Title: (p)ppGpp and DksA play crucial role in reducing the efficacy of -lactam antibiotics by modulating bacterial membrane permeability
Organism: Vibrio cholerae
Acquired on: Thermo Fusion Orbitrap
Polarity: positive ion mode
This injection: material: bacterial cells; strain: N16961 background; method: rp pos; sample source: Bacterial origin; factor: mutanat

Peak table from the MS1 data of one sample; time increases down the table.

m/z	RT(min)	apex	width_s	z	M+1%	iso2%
158.154	1.96	2.0e4	11	-	-	-
130.965	1.96	1.5e4	18	-	-	-
166.072	1.96	1.4e4	9	-	-	-
331.284	1.96	1.0e4	161	-	-	-
361.208	1.96	6.9e3	7	-	-	-
173.154	1.96	6.6e3	69	-	-	-
297.279	1.96	6.0e3	71	-	-	-
118.069	1.96	5.3e3	81	-	-	-
189.001	1.96	5.0e3	73	-	-	-
142.167	1.96	4.0e3	41	-	-	-
227.164	1.96	4.0e3	32	-	-	-
206.102	1.96	3.9e3	27	-	-	-
96.089	1.96	3.9e3	27	-	-	-
100.112	1.96	3.8e3	46	-	-	-
251.201	1.96	3.5e3	14	-	-	-
206.198	1.96	3.3e3	16	-	-	-
124.120	1.96	3.3e3	37	-	-	-
105.935	1.96	3.0e3	18	-	-	-
171.102	1.99	5.8e3	25	-	-	-
142.131	1.99	5.1e3	25	-	-	-
170.081	1.99	4.6e3	11	-	-	-
144.110	1.99	3.2e3	11	-	-	-
139.050	2.02	1.0e4	12	-	-	-
464.144	2.02	9.3e3	167	-	-	-
283.213	2.02	7.2e3	27	-	-	-
191.972	2.02	7.1e3	117	-	-	-
248.967	2.02	6.6e3	69	-	-	-
253.253	2.02	5.4e3	74	-	-	-
225.196	2.02	5.3e3	27	-	-	-
175.148	2.02	4.5e3	71	-	-	-
174.076	2.02	4.4e3	18	-	-	-
234.952	2.02	4.3e3	12	-	-	-
193.029	2.02	4.1e3	39	-	-	-
161.133	2.02	3.3e3	41	-	-	-
151.975	2.02	3.0e3	19	-	-	-
266.042	2.05	2.2e4	9	-	-	-
270.014	2.05	1.7e4	9	-	-	-
216.171	2.05	1.5e4	21	-	-	-
106.992	2.05	9.6e3	97	-	-	-
293.175	2.05	9.5e3	246	-	-	-
259.227	2.05	6.9e3	110	-	-	-
211.206	2.05	5.8e3	207	-	-	-
392.288	2.05	4.5e3	30	-	-	-
321.319	2.05	4.1e3	28	-	-	-
241.253	2.05	4.1e3	43	-	-	-
100.039	2.05	3.8e3	23	-	-	-
158.092	2.05	3.2e3	11	-	-	-
186.160	2.08	1.8e4	7	-	-	-
299.258	2.08	1.3e4	154	-	-	-
133.101	2.08	1.1e4	117	-	-	-
190.071	2.08	8.8e3	11	-	-	-
239.237	2.08	6.0e3	145	-	-	-
307.190	2.08	5.8e3	76	-	-	-
229.180	2.08	4.6e3	69	-	-	-
242.220	2.08	4.4e3	18	-	-	-
194.147	2.08	3.6e3	16	-	-	-
332.076	2.11	4.1e4	19	-	-	-
217.118	2.11	3.8e4	18	1	14	-
277.180	2.11	2.0e4	195	-	-	-
193.122	2.11	5.5e3	46	-	-	-
354.058	2.11	4.7e3	16	-	-	-
256.160	2.11	3.7e3	18	-	-	-
141.015	2.14	2.1e4	11	-	-	-
212.053	2.14	9.0e3	11	-	-	-
179.143	2.14	6.5e3	188	-	-	-
240.165	2.14	5.8e3	145	-	-	-
223.160	2.14	5.4e3	21	-	-	-
179.106	2.14	4.9e3	43	-	-	-
256.990	2.14	4.8e3	9	-	-	-
153.055	2.14	4.4e3	27	-	-	-
255.196	2.14	4.4e3	34	-	-	-
101.023	2.17	4.3e4	9	-	-	-
202.986	2.17	2.7e4	9	-	-	-
115.039	2.17	1.6e4	11	-	-	-
162.998	2.17	1.4e4	9	-	-	-
218.959	2.17	1.3e4	9	-	-	-
205.118	2.17	1.1e4	9	-	-	-
187.009	2.17	9.6e3	7	-	-	-
220.997	2.17	6.8e3	9	-	-	-
373.190	2.17	6.3e3	9	-	-	-
332.280	2.17	5.5e3	27	-	-	-
594.158	2.17	4.1e3	12	-	-	-
227.139	2.17	3.9e3	11	-	-	-
159.065	2.17	3.6e3	53	-	-	-
361.172	2.17	3.5e3	14	-	-	-
275.007	2.20	3.2e4	7	-	-	-
286.090	2.20	1.7e4	11	-	-	-
174.991	2.20	1.6e4	9	-	-	-
207.008	2.20	1.1e4	9	-	-	-
188.116	2.20	1.0e4	11	-	-	-
246.097	2.20	9.3e3	12	-	-	-
296.989	2.20	6.8e3	7	-	-	-
348.070	2.20	5.5e3	32	-	-	-
259.104	2.20	4.9e3	7	-	-	-
442.301	2.20	4.6e3	28	-	-	-
206.198	2.20	3.1e3	11	-	-	-
270.251	2.20	2.8e3	16	-	-	-
206.048	2.23	3.5e4	12	-	-	-
264.108	2.23	8.4e3	11	-	-	-
313.274	2.23	6.1e3	136	-	-	-
